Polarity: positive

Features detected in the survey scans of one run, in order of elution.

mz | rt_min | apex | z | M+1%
171.991 | 9.34 | 1.4e1 | - | -
112.957 | 9.34 | 1.4e1 | - | -
112.515 | 9.34 | 1.0e1 | - | -
115.964 | 9.35 | 2.6e1 | - | -
258.888 | 9.39 | 1.4e1 | - | -
186.957 | 9.40 | 5.0e1 | - | -
130.009 | 9.40 | 8.1e0 | - | -
113.014 | 9.40 | 1.2e1 | - | -
137.991 | 9.40 | 7.8e0 | - | -
101.070 | 9.40 | 7.6e0 | - | -
112.015 | 9.42 | 5.5e1 | - | -
142.964 | 9.42 | 9.1e0 | - | -
185.988 | 9.42 | 8.1e0 | - | -
156.971 | 9.45 | 1.4e1 | - | -
115.969 | 9.45 | 2.3e1 | - | -
158.003 | 9.46 | 1.6e1 | - | -
112.960 | 9.49 | 1.8e1 | - | -
130.004 | 9.50 | 9.1e0 | - | -
112.518 | 9.51 | 1.4e1 | - | -
138.983 | 9.52 | 1.1e1 | - | -
145.927 | 9.53 | 1.2e1 | - | -
111.983 | 9.55 | 2.1e1 | - | -
113.016 | 9.56 | 1.1e1 | - | -
100.507 | 9.56 | 2.7e1 | - | -
130.008 | 9.57 | 9.1e0 | - | -
111.517 | 9.58 | 2.1e1 | - | -
157.997 | 9.58 | 1.6e1 | - | -
141.957 | 9.59 | 6.2e1 | - | -
115.964 | 9.59 | 2.6e1 | - | -
117.957 | 9.60 | 1.1e1 | - | -
275.206 | 9.61 | 8.1e0 | - | -
137.977 | 9.62 | 1.4e1 | - | -
156.988 | 9.62 | 1.2e1 | - | -
258.882 | 9.62 | 1.0e1 | - | -
159.970 | 9.62 | 1.7e1 | - | -
128.951 | 9.64 | 5.4e1 | - | -
143.960 | 9.64 | 1.9e1 | - | -
114.974 | 9.64 | 1.2e1 | - | -
112.516 | 9.64 | 1.2e1 | - | -
111.983 | 9.65 | 2.1e1 | - | -
140.991 | 9.66 | 1.5e1 | - | -
158.000 | 9.66 | 1.4e1 | - | -
111.520 | 9.68 | 2.2e1 | - | -
100.510 | 9.68 | 1.9e1 | - | -
113.012 | 9.68 | 9.1e0 | - | -
101.009 | 9.69 | 7.9e0 | - | -
139.987 | 9.70 | 2.4e1 | - | -
115.967 | 9.70 | 2.4e1 | - | -
143.956 | 9.71 | 1.5e1 | - | -
101.069 | 9.72 | 9.1e0 | - | -
100.506 | 9.73 | 2.3e1 | - | -
114.970 | 9.75 | 1.4e1 | - | -
171.990 | 9.75 | 1.3e1 | - | -
139.988 | 9.76 | 2.8e1 | - | -
110.020 | 9.77 | 3.2e1 | - | -
102.091 | 9.77 | 1.3e1 | - | -
110.517 | 9.78 | 8.2e0 | - | -
186.954 | 9.79 | 4.5e1 | - | -
153.982 | 9.80 | 1.1e1 | - | -
140.992 | 9.82 | 1.0e1 | - | -
158.003 | 9.83 | 1.7e1 | - | -
241.886 | 9.83 | 1.7e1 | - | -
112.516 | 9.83 | 1.7e1 | - | -
201.003 | 9.83 | 1.1e1 | - | -
169.978 | 9.87 | 2.1e1 | - | -
140.997 | 9.88 | 1.1e1 | - | -
184.980 | 9.89 | 1.9e1 | - | -
130.967 | 9.90 | 5.2e1 | - | -
100.010 | 9.90 | 1.4e1 | - | -
114.971 | 9.90 | 1.1e1 | - | -
130.013 | 9.90 | 8.1e0 | - | -
117.960 | 9.91 | 1.1e1 | - | -
460.273 | 9.94 | 1.1e1 | - | -
182.978 | 9.94 | 1.5e1 | - | -
101.074 | 9.94 | 8.1e0 | - | -
143.959 | 9.96 | 2.0e1 | - | -
112.963 | 9.97 | 1.5e1 | - | -
145.949 | 9.99 | 1.5e1 | - | -
101.003 | 9.99 | 8.7e0 | - | -
165.982 | 10.00 | 8.7e0 | - | -
140.989 | 10.01 | 1.2e1 | - | -
143.963 | 10.02 | 2.1e1 | - | -
115.965 | 10.05 | 2.4e1 | - | -
143.958 | 10.05 | 2.4e1 | - | -
153.995 | 10.05 | 1.2e1 | - | -
112.515 | 10.05 | 1.1e1 | - | -
102.090 | 10.07 | 1.3e1 | - | -
130.010 | 10.07 | 1.0e1 | - | -
186.959 | 10.09 | 4.9e1 | - | -
165.982 | 10.09 | 1.2e1 | - | -
360.312 | 10.09 | 1.2e1 | - | -
169.975 | 10.09 | 1.2e1 | - | -
100.012 | 10.09 | 1.0e1 | - | -
117.962 | 10.10 | 1.3e1 | - | -
184.986 | 10.11 | 1.8e1 | - | -
145.927 | 10.11 | 1.3e1 | - | -
337.238 | 10.11 | 1.2e1 | - | -
694.392 | 10.13 | 3.2e1 | - | -
241.884 | 10.13 | 1.6e1 | - | -
113.014 | 10.13 | 1.2e1 | - | -
